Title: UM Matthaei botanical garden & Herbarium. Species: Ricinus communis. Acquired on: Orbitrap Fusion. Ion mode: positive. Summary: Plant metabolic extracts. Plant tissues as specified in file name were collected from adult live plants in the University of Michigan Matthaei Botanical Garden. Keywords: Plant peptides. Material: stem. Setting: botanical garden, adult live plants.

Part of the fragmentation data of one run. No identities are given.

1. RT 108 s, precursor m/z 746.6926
>40%: [290.8468	274.8729	206.8859	122.9246]
10-40%: [258.8996	190.9116]
<10%: [426.8201	358.8348	342.8603]

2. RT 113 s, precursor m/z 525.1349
>40%: [335.3200	335.2479	335.2110]
10-40%: [353.6573]

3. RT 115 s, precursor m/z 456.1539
>40%: [136.0617]
10-40%: [456.1498	335.2744	294.1443	142.0496]
<10%: [424.1604	407.2154	403.7878	357.8472	335.4105	153.0183	82.9168]

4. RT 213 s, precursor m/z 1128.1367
>40%: [941.0870	303.0131	277.0338]
10-40%: [477.0292	221.0078	193.0128	109.0283]
<10%: [621.0692	449.0331	429.0446	153.0180	81.0339]

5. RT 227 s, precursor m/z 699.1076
>40%: [521.0611	477.0704	337.0227]
10-40%: [495.0806	403.0546	385.0437	355.0325	219.0173]
<10%: [567.0673	539.0692	237.0285	192.9803]

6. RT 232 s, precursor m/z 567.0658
>40%: [477.0701	337.0229]
10-40%: [521.0590	495.0808	403.0539	385.0433	355.0330	237.0278	219.0170	210.9905]
<10%: [335.2032	335.1676	319.0122	192.9809]

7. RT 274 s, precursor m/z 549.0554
>40%: [503.0492	377.0180]
10-40%: [521.0569	419.0289	395.0295	359.0078]
<10%: [485.0403	417.0804	347.7734	304.9558	275.1089	187.0346	75.0348	55.9716]

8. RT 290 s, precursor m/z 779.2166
>40%: [557.1627]
10-40%: [779.2183	245.0420]
<10%: [402.3970	216.8264	92.0984]

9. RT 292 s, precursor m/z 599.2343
>40%: [193.0495]
10-40%: [227.1264	209.1177	181.1222]
<10%: [373.1099	283.8986	191.1060	163.1111	129.9621	127.0393	107.1264]

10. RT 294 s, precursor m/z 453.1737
>40%: [453.1700	291.1199]
10-40%: [409.1801]
<10%: [340.2813]

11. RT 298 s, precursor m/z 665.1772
>40%: [417.1174	367.0813	325.1064	201.0541]
10-40%: [469.1507	399.1069	387.1085	193.0863	192.0782	175.0389	165.0549	161.0595	149.0595	133.0286]

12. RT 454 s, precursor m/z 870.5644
>40%: [870.5638]
10-40%: [592.2672	591.2593	531.2387	519.2385]
<10%: [838.5356	593.2742	560.2437	548.2776	533.2546	520.2462	492.2503	460.2237	459.2177]

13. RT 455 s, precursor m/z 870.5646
>40%: [870.5638]
10-40%: [592.2675	591.2592	531.2388	519.2385]
<10%: [838.5381	593.2745	560.2404	548.2781	533.2539	520.2462	492.2503	460.2253	459.2177]

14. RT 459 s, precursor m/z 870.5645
>40%: [870.5637]
10-40%: [592.2670	591.2598	531.2388	519.2386]
<10%: [838.5399	593.2748	560.2401	548.2781	533.2538	520.2463	492.2516	460.2256	459.2173]

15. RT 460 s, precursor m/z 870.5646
>40%: [870.5638]
10-40%: [592.2675	591.2598	531.2388	519.2388]
<10%: [838.5364	593.2749	560.2404	548.2778	533.2545	520.2463	492.2516	460.2259	459.2177]

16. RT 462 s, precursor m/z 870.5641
>40%: [870.5636]
10-40%: [592.2670	591.2595	531.2387	519.2385]
<10%: [838.5366	593.2751	560.2404	548.2781	533.2543	520.2462	492.2517	460.2241	459.2168]

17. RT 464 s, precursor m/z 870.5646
>40%: [870.5635]
10-40%: [592.2668	591.2593	531.2383	519.2382]
<10%: [838.5392	593.2743	560.2405	548.2778	533.2542	520.2463	492.2513	460.2247	459.2163]

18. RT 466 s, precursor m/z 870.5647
>40%: [870.5637]
10-40%: [592.2672	591.2598	531.2388	519.2386]
<10%: [838.5380	593.2751	560.2413	548.2777	533.2542	520.2463	492.2519	460.2248	459.2174]

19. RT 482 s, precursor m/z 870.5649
>40%: [870.5638]
10-40%: [592.2670	591.2595	531.2389	519.2385]
<10%: [838.5386	593.2744	560.2416	548.2776	533.2543	520.2462	492.2518	460.2243	459.2171]

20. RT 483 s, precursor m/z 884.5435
>40%: [884.5434]
10-40%: [606.2458	605.2391	545.2181	533.2177]
<10%: [852.5181	607.2543	574.2202	562.2570	547.2339	546.2229	534.2250	517.2231	473.1959]

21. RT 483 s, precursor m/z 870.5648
>40%: [870.5638]
10-40%: [592.2670	591.2596	531.2388	519.2384]
<10%: [838.5371	593.2747	560.2417	548.2780	533.2546	520.2463	492.2513	460.2247	459.2177]

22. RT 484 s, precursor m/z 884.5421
>40%: [884.5432]
10-40%: [606.2458	605.2390	545.2180	533.2177]
<10%: [852.5183	607.2545	574.2200	562.2565	547.2336	546.2231	534.2244	517.2230	474.2051]

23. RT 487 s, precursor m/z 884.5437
>40%: [884.5430]
10-40%: [606.2457	605.2388	545.2178	533.2176]
<10%: [852.5165	607.2538	574.2195	562.2565	547.2335	546.2235	534.2243	474.2043	473.1964]

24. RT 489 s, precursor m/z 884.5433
>40%: [884.5430]
10-40%: [606.2458	605.2389	547.2338	545.2178	533.2173]
<10%: [852.5170	607.2541	574.2202	562.2571	546.2228	534.2242	517.2234	474.2039]

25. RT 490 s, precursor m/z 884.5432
>40%: [884.5430]
10-40%: [606.2457	605.2389	547.2335	545.2178	533.2173]
<10%: [852.5170	607.2543	574.2194	562.2571	546.2231	534.2247	530.2309	517.2236]

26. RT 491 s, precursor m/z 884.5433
>40%: [884.5433]
10-40%: [606.2458	605.2391	547.2339	545.2181	533.2177]
<10%: [852.5179	607.2538	574.2202	562.2570	546.2225	534.2244	474.2041	473.1960]

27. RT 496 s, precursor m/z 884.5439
>40%: [884.5433]
10-40%: [606.2460	605.2391	547.2340	545.2180	533.2177]
<10%: [852.5177	607.2540	574.2198	562.2573	546.2226	534.2246	517.2222	474.2047]

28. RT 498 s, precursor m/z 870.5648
>40%: [870.5639]
10-40%: [592.2672	591.2597	531.2387	519.2388]
<10%: [838.5366	593.2755	560.2408	548.2780	533.2540	520.2464	492.2509	460.2249	459.2177]

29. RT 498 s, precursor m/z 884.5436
>40%: [884.5432]
10-40%: [606.2461	605.2390	547.2338	545.2180	533.2175]
<10%: [852.5181	607.2535	574.2205	562.2574	534.2242	517.2224	506.2321	474.2031]

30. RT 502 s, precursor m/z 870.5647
>40%: [870.5635]
10-40%: [592.2670	591.2597	531.2386	519.2387]
<10%: [838.5387	593.2750	560.2418	548.2775	533.2541	520.2463	492.2518	460.2259	459.2171]

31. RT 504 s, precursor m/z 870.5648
>40%: [870.5638]
10-40%: [592.2672	591.2596	531.2385	519.2387]
<10%: [838.5366	593.2750	560.2412	548.2775	533.2539	520.2465	492.2517	460.2250	459.2173]

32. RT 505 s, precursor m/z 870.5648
>40%: [870.5638]
10-40%: [592.2671	591.2598	531.2387	519.2386]
<10%: [838.5380	593.2751	560.2424	548.2778	533.2543	520.2464	492.2514	460.2246	459.2173]

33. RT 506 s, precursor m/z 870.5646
>40%: [870.5640]
10-40%: [592.2673	531.2389	519.2388]
<10%: [838.5392	593.2758	591.2601	560.2422	548.2780	533.2545	520.2467	492.2514	460.2256	459.2176]

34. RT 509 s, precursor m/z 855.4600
>40%: [855.4584	599.2194	577.2342]
10-40%: [595.4676	595.2452	335.2580	317.1787	313.2726	300.9907	283.0191	282.9808	264.9691]
<10%: [618.2661	617.2340]

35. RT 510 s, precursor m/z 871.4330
>40%: [611.2178	372.9885	335.2574	333.1506	313.2733]
10-40%: [633.2010	615.1927	593.2789	592.2675	533.2552	407.1877	354.9769	336.9659	298.9515]

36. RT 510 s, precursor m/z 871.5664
>40%: [871.5735	633.2020	615.1918	611.2177	593.2761	372.9884	335.2576	333.1508	313.2734]
10-40%: [592.2692	533.2546	407.1877	354.9777	298.9514]

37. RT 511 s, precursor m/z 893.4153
>40%: [335.2580	333.1506]
10-40%: [633.2051	615.1920	407.1862	372.9879	354.9786	298.9526]
<10%: [539.2395	449.2004	336.9677	314.2766	286.3075	210.2642]

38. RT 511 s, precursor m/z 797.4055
>40%: [333.1509]
10-40%: [571.4717	469.1443	463.1538	282.9662	226.9408]
<10%: [725.9781	519.1838	445.1440	407.1936	389.1774	331.1342]

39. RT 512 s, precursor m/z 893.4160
>40%: [335.2576	333.1516]
10-40%: [633.2045	615.1937	407.1883	372.9907	354.9768	336.9681	298.9522]
<10%: [747.3403	472.6607	457.5162	408.9931	108.9532]

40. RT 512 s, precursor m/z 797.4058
>40%: [333.1508]
10-40%: [571.4692	469.1431	335.3411	282.9661	226.9411]
<10%: [670.4829	519.1819	463.1531	389.3286	335.3771	311.2588	269.7746	151.1070]

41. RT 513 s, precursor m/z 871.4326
>40%: [611.2175	372.9885	335.2579	333.1510	313.2732]
10-40%: [633.2007	615.1917	407.1852	354.9769	298.9504	262.9302	198.9690]
<10%: [336.9659	280.9407]

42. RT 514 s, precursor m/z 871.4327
>40%: [372.9876	333.1508	313.2733]
10-40%: [633.2025	615.1870	611.2187	407.1882	354.9791	336.9667	335.3356	335.2578	298.9515	198.9684]
<10%: [280.9415]

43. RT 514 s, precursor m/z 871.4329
>40%: [372.9881	335.2565	333.1509	313.2729]
10-40%: [633.2011	615.1871	611.2170	407.1860	354.9789	336.9649	335.3346	298.9525]
<10%: [280.9413	262.9304]

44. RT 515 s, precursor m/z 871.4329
>40%: [611.2184	372.9886	333.1505	313.2735]
10-40%: [746.1219	633.2055	615.1926	407.1857	354.9784	336.9689	335.2885	335.2521	298.9518]
<10%: [339.1439]
